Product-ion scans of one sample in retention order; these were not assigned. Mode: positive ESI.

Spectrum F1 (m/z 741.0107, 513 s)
87.048 26
99.083 24
103.044 37
117.095 100
157.107 33
157.125 35
175.137 94
233.174 26
331.212 26
438.294 36
447.290 42
467.310 29
467.809 25
505.333 35
651.401 33
709.437 27
737.496 45
738.466 27

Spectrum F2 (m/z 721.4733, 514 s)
103.043 3
115.080 3
117.097 5
157.126 2
175.137 4
186.128 4
233.178 2
375.203 2
389.252 4
433.244 2
447.293 2
491.281 2
549.319 2
563.370 2
607.365 3
718.787 2
719.475 2
721.474 100

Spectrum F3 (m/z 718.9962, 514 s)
103.044 46
115.079 46
117.095 93
157.127 24
161.085 23
175.136 100
186.128 43
233.178 49
313.199 42
389.255 31
433.244 34
447.294 51
491.281 35
549.327 33
665.411 51
679.448 24
692.960 23
715.475 37

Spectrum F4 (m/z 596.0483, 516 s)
87.048 7
103.043 7
117.095 11
157.106 6
157.127 7
310.310 5
313.202 6
389.215 6
389.254 18
407.195 7
429.282 7
447.262 8
447.294 21
476.778 7
505.326 12
506.309 5
563.335 6
596.048 100

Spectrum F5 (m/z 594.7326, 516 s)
87.049 14
103.043 20
117.094 34
310.309 19
313.201 19
389.249 34
407.198 21
410.150 14
447.301 39
465.231 15
476.787 17
505.344 21
534.315 14
563.383 14
591.384 80
591.722 100
592.056 62
592.379 30

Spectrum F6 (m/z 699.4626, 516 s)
115.079 4
117.059 3
117.094 9
157.110 3
175.139 5
233.178 3
389.226 3
447.282 3
505.297 3
563.339 3
639.419 4
639.761 4
644.437 3
696.465 3
697.082 4
697.424 5
697.752 3
699.459 100

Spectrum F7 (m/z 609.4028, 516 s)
117.095 10
133.086 9
175.136 6
210.045 6
331.211 9
338.093 6
389.248 11
396.129 8
447.298 9
505.339 7
551.373 20
551.703 9
563.388 6
606.060 90
606.397 100
606.729 45
607.064 30
607.401 12

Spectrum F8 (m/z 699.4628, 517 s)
99.085 4
117.058 2
117.093 5
175.135 5
177.117 3
186.128 2
389.216 3
447.294 4
505.307 3
563.343 2
563.380 2
670.453 3
679.429 3
696.229 2
697.079 3
697.422 4
697.755 3
699.461 100

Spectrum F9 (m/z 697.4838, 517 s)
99.086 27
115.080 37
117.057 30
117.096 100
133.090 30
157.127 40
175.136 61
233.176 40
291.221 26
389.215 37
389.247 37
505.305 27
563.348 39
621.398 29
639.767 26
670.456 27
670.967 22
679.421 29

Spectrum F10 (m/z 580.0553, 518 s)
115.080 25
117.094 33
133.091 23
157.125 23
175.137 23
363.189 21
371.239 23
389.253 65
421.206 26
447.293 46
505.333 28
512.326 33
562.031 25
563.378 29
576.714 67
577.047 100
577.376 41
577.718 29

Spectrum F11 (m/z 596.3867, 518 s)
115.079 15
117.094 25
133.089 19
157.108 13
175.137 15
177.116 9
313.205 29
331.210 13
371.246 12
389.251 27
447.285 13
476.282 10
505.238 9
505.303 12
505.340 24
577.038 10
594.684 10
596.382 100

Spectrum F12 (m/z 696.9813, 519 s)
89.062 26
99.084 21
117.095 100
157.128 33
175.135 66
233.176 24
389.252 33
447.256 39
447.287 28
505.294 25
505.332 23
563.343 36
621.374 24
639.753 35
670.447 33
680.430 26
693.452 22
694.441 28

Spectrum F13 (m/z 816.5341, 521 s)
103.043 3
115.078 4
117.094 10
157.109 4
158.079 4
175.135 7
186.129 4
215.147 6
233.174 5
333.150 3
389.254 5
447.293 3
505.335 4
739.449 5
797.475 3
798.488 3
813.229 5
816.531 100

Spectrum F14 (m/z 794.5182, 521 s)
87.048 4
99.085 5
115.079 3
117.095 9
157.127 3
175.135 7
186.125 4
233.177 5
313.205 3
389.253 5
447.291 6
463.255 3
505.333 3
579.339 4
695.415 3
791.501 3
791.846 3
794.521 100

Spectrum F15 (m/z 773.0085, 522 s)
99.084 5
117.094 12
157.124 4
175.136 9
186.129 3
233.177 6
331.209 4
389.253 8
447.296 5
477.272 3
505.335 4
535.310 3
563.381 4
593.351 4
709.435 5
737.500 4
767.478 5
773.009 100

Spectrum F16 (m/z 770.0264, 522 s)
103.042 50
117.096 94
157.108 54
157.125 69
175.137 96
177.119 45
186.127 32
233.178 100
291.219 31
331.210 28
389.248 35
419.227 29
447.298 55
505.337 59
535.307 30
709.429 28
766.514 48
767.486 47

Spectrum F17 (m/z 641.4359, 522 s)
89.064 9
117.095 21
133.090 12
175.138 19
331.209 11
389.249 13
447.293 23
460.809 9
505.335 11
563.376 9
580.718 17
581.057 12
638.381 12
638.721 18
639.040 10
639.392 20
639.734 13
641.435 100

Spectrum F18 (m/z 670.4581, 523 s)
117.095 15
175.135 12
221.143 5
233.178 4
313.204 7
389.252 9
447.298 8
505.330 5
563.377 6
610.078 12
610.408 8
610.748 9
621.415 6
667.739 5
668.068 15
668.400 7
668.750 10
670.456 100

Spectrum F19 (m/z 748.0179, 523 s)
99.085 14
103.042 18
108.089 18
117.094 51
157.129 23
175.136 51
233.178 33
371.234 15
389.251 21
447.292 25
607.366 15
665.409 16
744.491 19
744.846 84
745.182 100
745.515 96
745.786 19
745.850 37

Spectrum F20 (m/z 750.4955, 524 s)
103.043 2
117.094 9
157.106 2
157.126 3
175.137 6
186.127 3
233.178 3
389.249 3
433.240 2
447.296 4
491.284 3
505.336 2
563.377 3
747.485 7
747.823 7
748.153 5
748.485 3
750.494 100

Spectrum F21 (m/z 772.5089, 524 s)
87.050 3
99.083 5
117.095 16
137.110 3
157.107 6
175.137 5
186.128 6
215.147 3
233.176 4
313.201 3
331.215 3
389.252 4
419.222 3
447.296 9
505.336 5
593.349 4
767.474 5
772.510 100

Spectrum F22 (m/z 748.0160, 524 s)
87.049 19
103.043 23
115.080 17
117.096 77
175.136 28
186.128 24
233.177 34
389.255 19
433.241 22
447.297 26
549.330 19
665.408 17
723.458 22
744.845 79
745.183 100
745.518 76
745.848 34
746.193 22

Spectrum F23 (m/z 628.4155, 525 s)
115.080 11
117.094 32
175.135 13
233.178 12
313.204 10
371.242 17
389.252 24
429.290 8
447.291 14
505.336 13
570.719 8
621.423 12
625.413 91
625.668 9
625.744 100
626.083 48
626.416 32
626.914 15

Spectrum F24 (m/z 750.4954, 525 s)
108.090 3
117.094 9
157.126 4
175.137 8
186.130 4
233.179 3
375.200 3
389.253 4
447.295 4
505.337 4
607.367 4
665.407 2
688.455 4
747.482 7
747.818 6
748.154 7
748.484 5
750.495 100

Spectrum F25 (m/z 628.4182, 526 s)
99.087 7
115.079 8
117.096 16
175.135 12
233.178 11
389.255 15
447.291 18
505.336 13
506.343 8
563.376 8
570.719 16
571.049 9
625.047 9
625.410 100
625.743 89
626.078 64
626.412 52
626.749 12

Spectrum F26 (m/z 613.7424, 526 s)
103.043 22
117.094 45
157.124 21
175.139 20
233.179 14
331.213 12
389.254 21
390.262 10
447.298 21
505.336 26
505.804 13
563.376 17
581.326 11
610.734 100
611.067 86
611.406 49
611.737 27
612.079 11

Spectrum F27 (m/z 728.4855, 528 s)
87.048 3
99.084 2
115.079 2
117.059 3
117.095 9
133.091 3
157.106 3
157.126 3
175.135 6
177.115 2
233.177 3
389.219 3
447.263 3
505.291 3
505.336 4
563.354 3
679.425 2
728.481 100

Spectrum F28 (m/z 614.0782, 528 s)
99.085 9
117.095 19
157.125 9
175.139 13
233.177 9
352.100 8
371.251 7
410.153 8
447.285 16
505.327 13
564.384 7
610.736 93
611.070 100
611.403 59
611.737 33
611.900 8
612.077 13
612.416 11

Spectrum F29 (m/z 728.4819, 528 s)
87.049 2
99.086 4
115.078 2
117.095 7
157.126 3
175.137 4
186.126 3
233.177 5
331.213 3
389.225 3
389.254 4
447.261 3
447.295 4
505.329 4
563.342 3
621.418 3
699.483 3
728.482 100

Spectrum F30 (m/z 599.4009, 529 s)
89.063 6
103.044 7
115.078 8
117.093 15
175.135 12
233.180 10
313.202 8
331.215 7
363.166 9
389.260 17
425.247 6
447.303 17
505.338 21
596.054 54
596.391 100
596.729 46
597.070 13
597.393 14

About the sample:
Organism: Mus musculus
Instrument: impact
Preparation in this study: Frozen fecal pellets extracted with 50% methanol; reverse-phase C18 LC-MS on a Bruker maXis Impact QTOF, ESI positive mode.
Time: day 21 post-infection
Method: LC-MS C18 positive ESI, maXis Impact
Latitude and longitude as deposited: 32.84 N, 117.26 W
Extract: 50% methanol
Material: feces
Treatment: Trypanosoma cruzi infection (CL+Luc)
Health: Chagas disease (infected)
Infection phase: post
Tags: Chagas, fecal, Trypanosoma cruzi
MassIVE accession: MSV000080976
